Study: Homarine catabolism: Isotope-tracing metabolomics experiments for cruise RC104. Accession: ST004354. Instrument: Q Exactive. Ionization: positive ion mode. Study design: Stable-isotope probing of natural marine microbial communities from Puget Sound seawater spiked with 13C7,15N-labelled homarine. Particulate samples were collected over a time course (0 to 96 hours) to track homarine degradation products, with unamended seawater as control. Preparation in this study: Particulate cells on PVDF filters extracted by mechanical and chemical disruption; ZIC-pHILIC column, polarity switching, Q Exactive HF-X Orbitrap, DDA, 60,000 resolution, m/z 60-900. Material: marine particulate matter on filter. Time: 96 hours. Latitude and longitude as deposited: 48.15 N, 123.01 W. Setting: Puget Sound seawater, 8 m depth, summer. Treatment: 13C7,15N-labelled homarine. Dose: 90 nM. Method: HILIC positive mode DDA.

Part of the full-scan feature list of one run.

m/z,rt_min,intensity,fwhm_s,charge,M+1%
475.2962,5.67,9.7e3,54,-,-
212.1430,5.69,5.8e4,242,-,-
165.0676,5.69,2.5e4,29,-,-
273.1089,5.69,1.9e4,17,-,-
98.0716,5.69,1.5e4,57,-,-
420.3310,5.69,1.1e4,57,-,-
244.1904,5.69,9.2e3,30,-,-
319.0541,5.72,2.6e4,73,-,-
221.0950,5.72,1.8e4,8,-,-
260.1503,5.72,1.8e4,19,-,-
166.0459,5.72,1.6e4,11,-,-
183.1126,5.72,1.3e4,10,-,-
400.2177,5.72,1.2e4,9,-,-
123.0932,5.72,1.1e4,11,-,-
493.3262,5.72,1.1e4,61,-,-
65.0266,5.72,1.1e4,42,-,-
358.2330,5.72,1.0e4,15,-,-
242.1131,5.74,2.7e4,20,-,-
199.1802,5.74,2.1e4,18,-,-
233.1116,5.74,1.6e4,59,-,-
108.0576,5.74,9.5e3,78,-,-
244.2631,5.76,2.1e4,22,-,-
138.0726,5.76,1.9e4,10,-,-
165.1384,5.76,1.4e4,11,-,-
158.1538,5.76,8.9e3,9,-,-
123.9407,5.78,2.7e4,60,-,-
176.0349,5.78,2.4e4,15,-,-
145.9853,5.78,1.9e4,209,-,-
371.3261,5.78,1.6e4,38,-,-
428.2746,5.78,1.5e4,45,-,-
60.0579,5.78,1.4e4,10,-,-
213.0940,5.78,1.1e4,23,-,-
237.0900,5.78,1.1e4,28,-,-
192.1745,5.80,1.8e4,92,-,-
140.0104,5.80,1.7e4,22,-,-
164.1360,5.80,1.4e4,14,-,-
92.0498,5.80,1.3e4,13,-,-
95.0495,5.80,1.2e4,37,-,-
356.1695,5.80,1.1e4,10,-,-
383.3988,5.82,5.1e4,225,-,-
67.0423,5.82,2.2e4,40,-,-
404.0314,5.82,2.1e4,10,-,-
125.0709,5.82,1.9e4,30,-,-
286.2119,5.82,1.8e4,47,-,-
313.1751,5.82,1.6e4,24,-,-
318.1905,5.82,1.4e4,24,-,-
520.3540,5.84,2.7e4,22,-,-
60.0578,5.84,1.7e4,12,-,-
165.0700,5.84,1.3e4,18,-,-
105.0672,5.84,1.2e4,7,-,-
199.1108,5.86,6.2e4,30,-,-
80.0499,5.86,2.2e4,39,-,-
273.2531,5.86,1.9e4,29,-,-
355.3675,5.86,1.6e4,19,-,-
708.5103,5.86,1.4e4,22,-,-
143.0271,5.88,3.2e4,24,-,-
137.9701,5.88,3.1e4,8,-,-
192.9442,5.88,2.6e4,63,-,-
228.0685,5.88,2.3e4,14,-,-
125.0379,5.88,2.2e4,16,-,-
100.0396,5.88,1.7e4,92,-,-
134.0963,5.90,3.4e4,10,-,-
261.1205,5.90,2.2e4,41,-,-
61.0403,5.93,2.4e4,33,-,-
208.1693,5.93,2.2e4,25,-,-
195.1225,5.93,2.2e4,7,-,-
436.3412,5.93,2.1e4,13,-,-
401.2863,5.93,1.9e4,17,-,-
138.2053,5.95,4.2e4,13,-,-
166.0721,5.95,3.1e4,50,-,-
240.1419,5.95,2.9e4,100,-,-
128.9534,5.95,2.9e4,15,-,-
82.0531,5.95,1.9e4,170,-,-
147.0759,5.97,3.4e4,15,-,-
273.1088,5.97,2.3e4,5,-,-
95.0442,5.97,2.1e4,13,-,-
133.0634,5.98,3.2e4,11,-,-
139.1226,5.98,3.2e4,14,-,-
112.0394,5.98,2.9e4,16,-,-
62.9824,5.98,2.5e4,21,-,-
187.1075,5.98,2.3e4,19,-,-
236.1124,5.98,2.0e4,15,-,-
203.1313,6.02,5.9e4,20,-,-
66.0345,6.02,2.2e4,12,-,-
137.9397,6.04,4.7e4,19,-,-
138.0309,6.04,4.1e4,26,-,-
137.9815,6.04,3.4e4,15,-,-
142.0682,6.06,5.8e4,34,-,-
102.0585,6.06,4.9e4,21,-,-
269.1603,6.06,3.5e4,113,-,-
137.9405,6.06,3.0e4,10,-,-
123.6489,6.06,2.4e4,18,-,-
107.0606,6.06,2.1e4,136,-,-
84.0480,6.06,1.9e4,10,-,-
144.0804,6.08,4.7e4,19,-,-
175.1227,6.08,4.1e4,45,-,-
183.1126,6.08,3.8e4,21,-,-
138.0775,6.11,5.9e4,15,-,-
146.5330,6.11,5.8e4,22,-,-
138.0335,6.11,5.0e4,26,-,-
79.0422,6.11,4.9e4,14,-,-
91.0420,6.11,4.8e4,31,-,-
138.1495,6.11,4.2e4,14,-,-
60.0451,6.11,3.7e4,43,-,-
256.1650,6.11,3.5e4,24,-,-
197.1049,6.13,3.3e4,13,-,-
100.0747,6.13,3.2e4,27,-,-
176.0175,6.13,2.8e4,13,-,-
176.0105,6.13,2.3e4,10,-,-
168.0571,6.14,5.7e4,21,-,-
92.0498,6.14,3.6e4,13,-,-
148.1117,6.16,5.4e4,50,-,-
110.0602,6.16,5.1e4,22,-,-
146.0425,6.18,4.2e4,19,-,-
137.0471,6.18,3.4e4,21,-,-
91.0546,6.18,3.2e4,39,-,-
269.1603,6.18,3.0e4,25,-,-
112.0395,6.18,1.5e4,20,-,-
100.0855,6.20,5.3e4,25,-,-
140.9590,6.20,4.0e4,30,-,-
107.0493,6.20,1.7e4,24,-,-
141.0003,6.22,5.9e4,44,-,-
98.9843,6.22,3.9e4,20,-,-
137.9044,6.22,3.6e4,19,-,-
138.2058,6.24,2.9e4,21,-,-
78.0343,6.26,6.4e4,5,-,-
60.0644,6.26,5.5e4,61,-,-
93.0406,6.26,5.2e4,51,-,-
147.0798,6.26,4.1e4,15,-,-
492.3228,6.26,4.0e4,46,-,-
261.1205,6.26,3.2e4,28,-,-
233.1116,6.26,3.0e4,9,-,-
198.1275,6.26,2.9e4,30,-,-
165.1465,6.26,2.7e4,18,-,-
147.0761,6.28,4.0e4,13,-,-
139.1225,6.28,2.2e4,12,-,-
123.6262,6.28,1.6e4,11,-,-
298.1504,6.30,5.1e4,28,-,-
75.1003,6.30,4.0e4,97,-,-
340.2669,6.30,3.9e4,32,-,-
205.1181,6.30,3.9e4,74,-,-
161.0959,6.30,3.1e4,74,-,-
384.3577,6.30,3.0e4,30,-,-
192.1017,6.30,2.5e4,15,-,-
131.0492,6.30,2.2e4,14,-,-
138.0832,6.32,4.9e4,7,-,-
343.2949,6.32,4.6e4,51,-,-
275.0745,6.32,3.3e4,20,-,-
329.2791,6.32,2.6e4,8,-,-
317.1812,6.32,1.8e4,20,-,-
61.0403,6.34,6.6e4,26,-,-
285.1997,6.34,3.5e4,51,-,-
162.1275,6.34,2.7e4,52,-,-
210.0499,6.34,2.1e4,27,-,-
146.0424,6.34,1.8e4,14,-,-
318.1905,6.34,1.5e4,13,-,-
128.1309,6.36,4.0e4,22,-,-
80.0500,6.36,2.3e4,27,-,-
347.1917,6.36,1.7e4,10,-,-
217.0884,6.36,1.6e4,13,-,-
279.1586,6.36,1.5e4,25,-,-
376.1959,6.36,1.3e4,10,-,-
138.1695,6.38,2.7e4,13,-,-
166.0721,6.38,2.6e4,20,-,-
138.2062,6.38,2.3e4,11,-,-
74.0606,6.38,1.9e4,10,-,-
138.0760,6.38,1.7e4,13,-,-
275.1748,6.38,1.1e4,30,-,-
253.0927,6.40,5.0e4,42,-,-
253.1178,6.40,4.1e4,48,-,-
124.0394,6.40,3.0e4,36,-,-
208.1693,6.40,2.7e4,13,-,-
66.0345,6.40,2.2e4,18,-,-
401.2863,6.40,2.1e4,13,-,-
373.2801,6.40,2.0e4,17,-,-
94.5471,6.40,1.7e4,18,-,-
82.0531,6.40,1.7e4,70,-,-
192.1744,6.40,1.3e4,24,-,-
98.0716,6.42,1.7e4,11,-,-
236.0728,6.42,1.3e4,16,-,-
216.0945,6.42,1.2e4,17,-,-
289.0402,6.44,1.9e4,21,-,-
121.0778,6.44,1.4e4,14,-,-
124.0951,6.44,1.2e4,17,-,-
240.1419,6.46,3.3e4,38,-,-
147.0915,6.46,3.1e4,64,-,-
149.0131,6.46,2.8e4,18,-,-
255.1447,6.46,1.8e4,19,-,-
143.0269,6.46,1.7e4,10,-,-
165.1384,6.46,1.2e4,51,-,-
138.0253,6.49,5.1e4,7,-,-
268.1263,6.49,2.1e4,25,-,-
371.3262,6.49,1.7e4,25,-,-
195.1225,6.49,1.5e4,16,-,-
117.1024,6.49,1.3e4,25,-,-
103.9558,6.49,1.2e4,25,-,-
130.0498,6.49,1.1e4,10,-,-
313.1428,6.49,1.1e4,23,-,-
312.2288,6.49,9.5e3,22,-,-
213.1464,6.49,8.0e3,41,-,-
83.0469,6.49,7.8e3,65,-,-
260.1504,6.51,1.9e4,20,-,-
436.3415,6.51,1.3e4,29,-,-
229.1988,6.51,1.3e4,21,-,-
187.1262,6.51,1.1e4,17,-,-
244.1904,6.51,8.4e3,58,-,-
116.0707,6.54,2.4e4,29,-,-
104.1072,6.54,1.7e4,21,-,-
204.0864,6.54,9.3e3,9,-,-
339.3445,6.56,3.1e4,21,-,-
193.1334,6.56,1.6e4,18,-,-
88.0510,6.56,1.4e4,17,-,-
278.1165,6.56,1.2e4,26,-,-
247.1478,6.56,1.0e4,24,-,-
218.1384,6.58,3.2e4,37,-,-
315.2999,6.58,2.6e4,8,-,-
208.1330,6.58,1.5e4,14,-,-
227.1386,6.58,7.7e3,17,-,-
164.1361,6.61,1.6e4,14,-,-
358.2329,6.61,1.3e4,18,-,-
216.0954,6.61,1.0e4,25,-,-
313.1752,6.63,1.5e4,24,-,-
208.0636,6.63,1.3e4,47,-,-
140.1431,6.63,7.7e3,15,-,-
142.0862,6.65,1.6e4,25,-,-
332.1849,6.65,1.3e4,11,-,-
198.1123,6.65,9.5e3,5,-,-
216.0434,6.65,9.1e3,23,-,-
136.9708,6.65,9.1e3,44,-,-
205.0082,6.65,8.9e3,28,-,-
330.2634,6.65,8.6e3,11,-,-
153.0505,6.67,8.3e3,44,-,-
212.0737,6.70,8.0e3,12,-,-
138.0330,6.72,7.8e3,8,-,-
197.9806,6.74,2.9e4,44,-,-
105.0700,6.74,1.1e4,31,-,-
220.1177,6.74,9.0e3,11,-,-
202.2163,6.77,8.9e3,44,-,-
140.0492,6.81,1.5e4,10,-,-
240.2318,6.81,9.4e3,14,-,-
83.0860,6.83,8.7e3,24,-,-
126.0774,6.83,7.8e3,26,-,-
84.0578,6.86,3.6e4,7,-,-
175.9986,6.86,2.4e4,40,-,-
246.1097,6.86,2.3e4,49,-,-
131.0815,6.86,1.4e4,35,-,-
302.1242,6.86,1.0e4,23,-,-
220.1693,6.86,9.5e3,62,-,-
100.1124,6.88,5.3e4,40,-,-
223.0339,6.88,4.8e4,57,-,-
160.0245,6.90,3.0e4,9,-,-
130.9664,6.90,7.9e3,37,-,-
84.0579,6.93,4.2e4,9,-,-
225.1455,6.93,2.2e4,27,-,-
237.1958,6.93,7.8e3,14,-,-
225.2070,6.95,5.2e4,219,-,-
170.1286,6.95,1.2e4,39,-,-
141.0463,6.95,1.1e4,30,-,-
241.1120,6.95,1.1e4,33,-,-
330.2633,6.95,7.7e3,22,-,-
160.0245,6.97,3.2e4,15,-,-
136.6314,6.97,2.5e4,11,-,-
137.4616,6.97,2.4e4,8,-,-
311.0396,6.97,2.0e4,15,-,-
142.0501,6.97,8.3e3,33,-,-
154.0721,6.99,4.3e4,26,-,-
119.0353,6.99,3.7e4,28,-,-
127.0154,6.99,2.3e4,37,-,-
195.0987,6.99,2.0e4,27,-,-
208.0827,6.99,1.9e4,19,-,-
296.0628,6.99,1.5e4,18,-,-
273.0838,6.99,1.5e4,18,-,-
216.0957,6.99,8.1e3,22,-,-
110.0351,7.02,5.2e4,25,-,-
181.0094,7.02,4.3e4,19,-,-
200.0540,7.02,3.6e4,26,-,-
190.0496,7.02,7.9e3,15,-,-
140.0105,7.04,5.3e4,58,-,-
100.0526,7.04,4.4e4,18,-,-
162.1120,7.04,2.0e4,8,-,-
178.0721,7.04,2.0e4,23,-,-
137.4617,7.04,1.4e4,23,-,-
241.0678,7.04,1.0e4,15,-,-
168.0434,7.04,8.5e3,34,-,-
157.0831,7.04,8.5e3,19,-,-
168.1228,7.04,7.9e3,9,-,-
140.0816,7.04,7.7e3,21,-,-
198.0983,7.06,5.7e4,30,-,-
150.0772,7.06,5.3e4,22,-,-
364.1357,7.06,3.9e4,21,-,-
137.0751,7.06,1.5e4,22,-,-
131.1178,7.06,1.4e4,76,-,-
148.0964,7.06,1.2e4,19,-,-
60.0580,7.06,1.0e4,28,-,-
160.0616,7.06,9.5e3,25,-,-
319.0542,7.06,8.4e3,26,-,-
374.2028,7.06,8.1e3,49,-,-
151.0863,7.06,7.7e3,47,-,-
120.1020,7.09,6.7e4,18,-,-
210.1349,7.09,2.0e4,26,-,-
213.0933,7.09,1.0e4,41,-,-
202.9915,7.09,8.0e3,29,-,-
245.0158,7.11,2.2e4,47,-,-
94.0403,7.11,2.1e4,23,-,-
156.1017,7.11,9.4e3,37,-,-
455.1878,7.13,4.4e4,12,1,18
148.0966,7.13,2.3e4,7,-,-
139.0724,7.13,1.8e4,18,-,-
266.0533,7.13,1.1e4,20,-,-
365.1390,7.13,9.7e3,14,-,-
242.2223,7.15,3.0e4,65,-,-
145.0988,7.15,2.0e4,18,-,-
301.9867,7.15,1.5e4,12,-,-
200.0915,7.15,9.5e3,17,-,-
89.0795,7.15,8.0e3,23,-,-
113.0477,7.18,4.3e4,34,-,-
250.0794,7.18,3.5e4,25,-,-
177.0544,7.18,1.3e4,32,-,-
163.0326,7.18,1.3e4,48,-,-
116.0577,7.18,1.2e4,30,-,-
111.0393,7.18,1.2e4,32,-,-
386.1177,7.18,1.1e4,19,-,-
181.1624,7.18,9.7e3,25,-,-
361.1599,7.20,4.8e4,28,1,21
162.1122,7.20,4.7e4,11,-,-
142.0515,7.20,1.1e4,44,-,-
229.0946,7.20,9.9e3,15,-,-
124.0757,7.20,8.2e3,36,-,-
109.0762,7.22,4.1e4,30,-,-
186.9976,7.22,2.5e4,37,-,-
84.0579,7.25,4.1e4,14,-,-
122.5471,7.25,3.8e4,47,-,-
288.2892,7.25,9.6e3,24,-,-
148.0966,7.27,2.6e4,11,-,-
263.1108,7.27,2.3e4,15,-,-
141.1133,7.27,1.6e4,34,-,-
212.0325,7.27,9.7e3,31,-,-
333.1762,7.27,8.6e3,57,-,-
217.1180,7.27,8.3e3,51,-,-
158.1650,7.29,2.5e4,76,-,-
106.9718,7.29,1.1e4,54,-,-
256.0586,7.29,1.0e4,37,-,-
195.1223,7.29,1.0e4,21,-,-
68.0501,7.29,9.4e3,67,-,-
84.0579,7.31,4.5e4,17,-,-
128.0696,7.31,2.8e4,17,-,-
251.1023,7.31,1.8e4,26,-,-
268.1400,7.31,9.8e3,15,-,-
133.0988,7.33,3.5e4,12,-,-
286.3937,7.33,8.6e3,18,-,-
283.9024,7.33,8.5e3,10,-,-
236.0729,7.33,8.0e3,22,-,-
83.2570,7.33,7.7e3,26,-,-
137.0558,7.36,1.8e4,10,-,-
87.1001,7.36,1.7e4,10,-,-
359.2646,7.36,1.7e4,31,-,-
77.0733,7.36,1.3e4,15,-,-
150.1124,7.36,1.0e4,25,-,-
60.0579,7.36,9.7e3,24,-,-
212.0738,7.36,9.7e3,29,-,-
311.1402,7.36,9.0e3,15,-,-
85.0514,7.36,8.6e3,15,-,-
76.0805,7.36,8.5e3,10,-,-
148.0390,7.36,8.1e3,54,-,-
225.1231,7.36,8.0e3,13,-,-
235.9127,7.36,7.7e3,27,-,-
184.0636,7.38,5.3e4,22,-,-
270.1205,7.38,1.9e4,32,-,-
213.1231,7.38,1.4e4,25,-,-
340.1546,7.38,1.3e4,19,-,-
176.0656,7.38,1.3e4,22,-,-
236.1642,7.38,1.1e4,28,-,-
166.0497,7.38,1.1e4,35,-,-
241.0815,7.38,1.0e4,20,-,-
151.0115,7.38,9.7e3,50,-,-
216.0956,7.38,9.5e3,10,-,-
286.1412,7.41,5.9e4,27,-,-
387.2708,7.41,2.0e4,41,-,-
258.1445,7.41,1.3e4,45,-,-
197.0919,7.41,8.6e3,17,-,-
216.0581,7.41,8.0e3,15,-,-
133.0989,7.43,3.4e4,12,-,-
235.0900,7.43,1.5e4,18,-,-
258.1081,7.43,1.1e4,18,-,-
117.0660,7.46,1.2e4,60,-,-
96.0641,7.46,1.1e4,22,-,-
172.1523,7.46,1.1e4,42,-,-
269.1128,7.46,9.4e3,22,-,-
144.9273,7.48,3.0e4,79,-,-
134.0323,7.48,2.2e4,12,-,-
75.0559,7.48,1.9e4,43,-,-
168.0653,7.48,1.9e4,33,-,-
208.0966,7.48,1.1e4,33,-,-
186.1851,7.48,9.8e3,21,-,-
234.0561,7.48,9.3e3,17,-,-
179.0635,7.48,8.9e3,11,-,-
240.2320,7.48,8.9e3,13,-,-
283.1284,7.50,5.0e4,33,-,-
162.9842,7.50,1.3e4,34,-,-
254.1107,7.50,1.2e4,34,-,-
